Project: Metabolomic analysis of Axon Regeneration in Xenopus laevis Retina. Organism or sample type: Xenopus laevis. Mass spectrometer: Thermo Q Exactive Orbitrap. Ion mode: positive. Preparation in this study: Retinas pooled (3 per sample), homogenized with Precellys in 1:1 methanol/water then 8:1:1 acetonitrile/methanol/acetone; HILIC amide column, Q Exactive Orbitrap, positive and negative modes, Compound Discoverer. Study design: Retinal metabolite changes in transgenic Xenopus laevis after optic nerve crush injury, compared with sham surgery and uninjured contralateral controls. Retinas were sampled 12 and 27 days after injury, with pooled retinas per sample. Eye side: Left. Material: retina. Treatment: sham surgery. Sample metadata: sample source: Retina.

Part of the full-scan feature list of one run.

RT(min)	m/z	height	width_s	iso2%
4.11	130.097	1.6e5	35	-
4.11	576.408	1.6e5	15	-
4.11	286.337	1.5e5	5	-
4.13	100.087	1.2e6	27	-
4.13	105.042	7.0e5	4	-
4.13	322.240	2.7e5	18	-
4.13	296.209	2.6e5	15	-
4.13	572.296	2.1e5	19	-
4.13	388.253	1.7e5	36	-
4.16	138.066	1.5e6	82	-
4.16	95.024	5.8e5	82	-
4.16	96.056	3.1e5	90	-
4.18	427.244	2.5e5	17	-
4.20	83.053	1.7e5	12	-
4.22	86.097	1.6e6	14	-
4.22	153.090	1.3e6	26	41
4.22	117.113	4.0e5	26	-
4.22	115.086	2.7e5	32	-
4.22	296.131	1.6e5	21	-
4.23	337.145	8.8e5	27	-
4.23	129.102	8.2e5	41	-
4.23	254.159	7.0e5	21	-
4.23	79.990	2.6e5	6	-
4.23	212.137	2.0e5	23	-
4.23	172.133	1.5e5	37	-
4.23	195.098	1.4e5	14	-
4.25	97.076	6.6e5	55	-
4.25	83.056	3.0e5	8	-
4.29	135.091	1.5e6	23	-
4.29	246.169	3.7e5	22	-
4.29	131.081	3.5e5	27	-
4.29	158.117	1.8e5	37	-
4.29	168.126	1.8e5	24	-
4.29	254.140	1.6e5	10	-
4.29	236.129	1.6e5	20	-
4.32	74.060	4.0e5	28	-
4.32	103.095	1.5e5	58	-
4.36	104.107	1.4e6	22	-
4.36	485.357	3.4e5	19	-
4.36	98.043	1.5e5	73	-
4.37	521.333	3.4e5	17	29
4.37	210.129	1.7e5	20	-
4.37	225.071	1.5e5	16	-
4.39	125.107	1.1e6	43	-
4.39	84.058	6.8e5	16	-
4.39	222.169	5.8e5	53	-
4.39	208.117	5.6e5	31	-
4.39	72.081	3.5e5	32	-
4.39	120.055	3.1e5	84	-
4.39	134.081	3.0e5	28	-
4.39	178.107	2.5e5	27	-
4.39	238.128	2.1e5	17	-
4.39	233.174	1.6e5	39	-
4.39	148.096	1.4e5	80	-
4.41	250.200	4.3e5	95	-
4.41	100.039	2.7e5	91	-
4.41	222.054	2.7e5	23	-
4.41	160.096	2.5e5	17	-
4.41	124.097	2.2e5	54	-
4.41	84.081	2.1e5	60	-
4.41	206.102	1.5e5	26	-
4.44	268.211	2.7e5	94	-
4.46	166.086	1.7e6	6	-
4.46	101.071	4.2e5	92	-
4.48	181.028	2.9e5	24	-
4.48	139.086	2.9e5	21	-
4.48	157.097	2.7e5	21	-
4.48	114.128	2.2e5	68	-
4.48	182.190	2.2e5	57	-
4.50	205.096	1.5e6	14	-
4.50	208.144	1.1e6	9	-
4.50	196.003	8.7e5	13	-
4.50	241.049	8.4e5	24	-
4.50	79.990	7.3e5	19	-
4.50	168.113	5.0e5	38	-
4.50	134.117	4.0e5	15	-
4.50	196.144	3.0e5	13	-
4.50	240.180	2.7e5	21	-
4.50	237.030	2.5e5	16	-
4.50	83.056	1.6e5	4	-
4.50	200.022	1.6e5	24	-
4.50	224.175	1.4e5	31	-
4.57	302.195	1.7e5	18	-
4.58	82.048	5.3e5	8	-
4.60	143.081	2.2e5	27	-
4.62	79.990	8.5e5	14	-
4.62	323.224	7.1e5	5	-
4.62	116.107	6.0e5	39	-
4.62	120.081	3.3e5	27	-
4.62	196.205	3.0e5	44	-
4.62	207.112	2.3e5	15	-
4.62	352.181	2.2e5	5	-
4.62	296.242	2.2e5	4	-
4.62	148.133	2.1e5	6	-
4.62	148.113	2.0e5	5	-
4.64	142.122	2.0e5	49	-
4.64	284.098	1.8e5	5	-
4.71	88.076	1.6e6	8	-
4.71	106.086	1.4e6	13	-
4.71	90.092	9.0e5	39	-
